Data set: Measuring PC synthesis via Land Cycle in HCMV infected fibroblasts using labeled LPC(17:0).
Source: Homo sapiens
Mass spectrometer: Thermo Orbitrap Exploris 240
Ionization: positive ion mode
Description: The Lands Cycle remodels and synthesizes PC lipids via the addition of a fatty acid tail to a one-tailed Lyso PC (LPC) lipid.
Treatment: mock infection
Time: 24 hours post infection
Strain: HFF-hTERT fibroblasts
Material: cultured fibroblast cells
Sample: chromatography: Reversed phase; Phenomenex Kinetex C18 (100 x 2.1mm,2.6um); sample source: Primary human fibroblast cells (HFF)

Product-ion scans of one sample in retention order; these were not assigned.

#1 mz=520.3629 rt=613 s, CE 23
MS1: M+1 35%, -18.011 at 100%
m/z;Abund
81.933;90
151.906;100
166.846;93
180.904;83

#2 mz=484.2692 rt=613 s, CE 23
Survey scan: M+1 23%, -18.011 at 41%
m/z;Abund
58.020;9
65.010;10
89.060;15
105.979;8
107.967;12
133.086;11
199.189;8
222.991;9
271.227;8
399.177;20
418.029;9
467.357;21
484.274;100

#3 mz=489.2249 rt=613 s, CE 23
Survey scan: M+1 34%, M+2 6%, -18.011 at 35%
m/z;Abund
377.189;2
418.996;2
433.250;3
489.225;100

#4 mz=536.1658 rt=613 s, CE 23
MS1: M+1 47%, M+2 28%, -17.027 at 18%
m/z;Abund
57.912;12
60.039;11
103.893;15
149.045;19
281.051;22
299.061;100
359.027;16
415.036;45
503.108;32
512.093;13

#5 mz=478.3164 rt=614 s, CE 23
m/z;Abund
51.951;100
118.960;86
180.170;94
373.442;94

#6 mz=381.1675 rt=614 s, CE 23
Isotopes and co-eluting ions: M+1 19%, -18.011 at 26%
m/z;Abund
149.911;1
381.167;100

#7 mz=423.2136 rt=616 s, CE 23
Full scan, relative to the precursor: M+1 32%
m/z;Abund
80.998;2
107.890;1
133.086;2
188.949;2
244.001;2
248.766;2
384.373;2
423.214;100

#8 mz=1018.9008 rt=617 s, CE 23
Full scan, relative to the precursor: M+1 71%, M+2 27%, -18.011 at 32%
m/z;Abund
194.163;74
263.022;100
457.536;78
540.503;83
804.079;82
808.213;83
958.236;82

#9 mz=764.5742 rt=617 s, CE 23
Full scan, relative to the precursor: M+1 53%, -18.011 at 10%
m/z;Abund
82.008;4
85.101;5
102.128;100
153.856;5
184.074;6
579.526;7
607.390;12
663.453;20
703.148;4
709.050;4
764.563;6

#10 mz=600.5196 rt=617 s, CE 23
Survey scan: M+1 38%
m/z;Abund
78.948;78
255.729;81
319.131;79
326.331;91
334.657;76
340.686;100
378.299;82
415.253;89
423.149;86
443.720;88
445.150;87
522.149;96

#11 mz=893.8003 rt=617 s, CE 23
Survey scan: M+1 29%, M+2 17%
m/z;Abund
138.005;17
405.998;22
555.056;21
575.505;43
576.505;35
577.519;49
578.524;71
601.520;50
602.522;100
818.704;20
858.766;49

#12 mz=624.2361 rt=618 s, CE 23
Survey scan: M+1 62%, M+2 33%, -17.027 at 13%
m/z;Abund
75.893;55
239.095;78
295.103;100
369.121;77

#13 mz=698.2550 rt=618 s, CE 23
m/z;Abund
102.128;82
116.007;15
192.157;17
221.085;53
225.043;27
239.094;39
295.103;64
299.062;21
336.402;15
369.123;50
397.332;44
425.362;24
427.127;18
481.426;41
509.457;100
537.489;63
569.040;20
662.210;16

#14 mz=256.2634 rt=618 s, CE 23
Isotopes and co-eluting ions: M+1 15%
m/z;Abund
256.186;1
256.263;100

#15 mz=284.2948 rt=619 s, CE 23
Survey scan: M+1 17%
m/z;Abund
284.294;100

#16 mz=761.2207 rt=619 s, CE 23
m/z;Abund
80.948;2
184.073;100
185.077;6
239.095;3
281.052;2
283.049;3
299.060;8
300.062;6
301.060;5
302.061;2
308.294;3
356.071;2
360.030;3
430.091;2
431.087;4
432.089;3
504.108;2
506.105;3

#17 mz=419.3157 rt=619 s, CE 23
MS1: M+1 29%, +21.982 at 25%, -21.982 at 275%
m/z;Abund
113.917;81
155.823;99
241.096;73
292.282;70
304.306;79
363.172;100
407.366;76

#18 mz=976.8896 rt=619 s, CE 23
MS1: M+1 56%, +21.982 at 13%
m/z;Abund
102.128;100
187.139;6
190.895;6
375.946;6
406.686;6
499.804;7
512.595;6
559.651;7
708.916;6
742.263;7

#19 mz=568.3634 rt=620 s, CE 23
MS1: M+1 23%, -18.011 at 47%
m/z;Abund
61.924;82
83.901;90
192.015;94
239.914;86
396.887;93
532.386;100

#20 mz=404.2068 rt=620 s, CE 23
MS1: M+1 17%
m/z;Abund
50.743;88
52.786;83
65.878;94
86.760;85
96.423;88
101.429;98
108.316;100
114.198;87
225.032;83
404.211;97

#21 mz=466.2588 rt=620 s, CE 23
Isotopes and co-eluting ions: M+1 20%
m/z;Abund
61.920;98
269.131;91
323.226;93
428.352;95
432.462;99
432.499;100
452.912;81

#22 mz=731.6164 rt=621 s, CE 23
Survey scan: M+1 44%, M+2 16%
m/z;Abund
184.073;2
731.616;100

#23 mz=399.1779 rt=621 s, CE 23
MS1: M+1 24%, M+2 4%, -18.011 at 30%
m/z;Abund
116.107;1
134.117;2
380.353;1
381.355;1
399.178;100

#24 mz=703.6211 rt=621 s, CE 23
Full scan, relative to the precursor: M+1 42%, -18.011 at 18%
m/z;Abund
113.151;1
135.103;1
168.114;2
184.074;9
228.934;1
339.290;3
340.293;3
664.977;2
703.627;100

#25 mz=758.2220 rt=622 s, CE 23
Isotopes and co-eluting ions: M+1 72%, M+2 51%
m/z;Abund
88.955;2
102.008;2
127.849;2
139.965;3
149.045;8
157.094;2
157.205;2
167.056;9
184.073;27
219.273;2
221.085;15
225.044;9
239.095;20
264.269;20
281.051;28
295.104;9
299.062;100
300.060;4
341.019;7
344.979;3
355.070;40
359.029;36
369.121;2
415.037;38
429.088;56
429.123;3
475.001;2
489.058;2
502.496;11
503.107;64
758.222;7

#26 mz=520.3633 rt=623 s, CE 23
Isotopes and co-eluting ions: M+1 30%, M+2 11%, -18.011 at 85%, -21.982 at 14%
m/z;Abund
77.871;100
88.055;94
179.849;85
219.954;90
244.891;96
303.801;91
355.994;90
477.096;89

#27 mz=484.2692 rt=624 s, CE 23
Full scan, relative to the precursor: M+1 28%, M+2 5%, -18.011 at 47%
m/z;Abund
52.030;8
87.107;7
89.060;10
129.055;7
133.086;8
177.112;8
399.177;21
467.357;8
484.275;100

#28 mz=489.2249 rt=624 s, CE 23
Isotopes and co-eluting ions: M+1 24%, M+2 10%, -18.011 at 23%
m/z;Abund
79.089;1
119.162;1
237.943;1
268.149;2
377.187;3
400.985;1
418.991;1
489.225;100

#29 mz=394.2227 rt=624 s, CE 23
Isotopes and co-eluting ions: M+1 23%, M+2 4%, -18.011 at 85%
m/z;Abund
82.068;67
129.137;75
209.118;100
342.801;78

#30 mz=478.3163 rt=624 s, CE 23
m/z;Abund
60.976;100
69.883;89
81.902;79
100.022;81
125.920;97
154.022;97
455.319;91

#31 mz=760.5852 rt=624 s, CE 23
m/z;Abund
146.920;3
149.045;7
184.073;100
221.084;7
225.043;5
239.095;12
240.096;3
281.052;11
282.052;8
283.050;5
299.062;38
300.042;4
300.062;21
301.059;20
341.018;5
343.016;3
355.070;12
356.071;6
357.069;7
359.029;12
360.030;8
361.026;7
415.039;8
416.037;6
417.036;13
429.088;8
430.089;10
431.087;18
432.086;4
448.214;3
460.774;3
503.108;6
504.108;7
505.105;18
506.110;3
760.583;24

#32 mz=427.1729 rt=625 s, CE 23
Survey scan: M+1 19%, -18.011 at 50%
m/z;Abund
71.990;2
82.898;3
400.739;3
427.173;100

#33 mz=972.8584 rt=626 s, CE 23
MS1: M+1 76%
m/z;Abund
102.128;100
118.986;4
156.124;4
165.036;4
184.073;5
277.216;4
589.482;6
645.562;4
651.502;4
742.433;4
844.841;4

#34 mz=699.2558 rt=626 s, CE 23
m/z;Abund
102.128;100
202.066;22
221.084;42
239.095;29
295.103;34
296.105;22
365.820;15
370.123;24
397.330;24
405.374;15
425.362;19
453.391;29
481.426;23
482.430;23
509.456;58
510.461;25
537.488;57
538.490;21
616.708;17
643.586;23

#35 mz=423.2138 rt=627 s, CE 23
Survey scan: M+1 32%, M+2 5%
m/z;Abund
89.060;2
133.086;3
167.012;2
200.825;1
283.211;1
313.051;1
423.214;100

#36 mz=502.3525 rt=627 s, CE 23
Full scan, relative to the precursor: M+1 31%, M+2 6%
m/z;Abund
114.869;31
158.941;37
190.002;31
196.960;34
202.065;49
281.052;35
299.062;100
359.030;30
363.191;29
415.037;62
434.746;30

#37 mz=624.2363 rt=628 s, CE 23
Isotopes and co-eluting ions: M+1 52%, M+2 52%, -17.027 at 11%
m/z;Abund
117.958;57
201.925;54
202.096;66
221.084;88
281.052;58
295.103;100
347.921;56
369.122;67
491.195;60

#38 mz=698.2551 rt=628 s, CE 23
m/z;Abund
102.127;100
221.085;53
239.095;79
255.041;20
295.104;82
299.063;25
351.789;21
369.121;63
453.392;29
481.426;39
509.457;92
537.486;78
622.822;22

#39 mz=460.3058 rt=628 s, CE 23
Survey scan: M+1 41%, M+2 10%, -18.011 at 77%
m/z;Abund
64.989;85
116.983;90
125.919;100

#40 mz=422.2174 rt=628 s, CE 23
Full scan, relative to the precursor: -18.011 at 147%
m/z;Abund
53.011;100
96.022;98
176.806;88
375.124;87
401.850;89
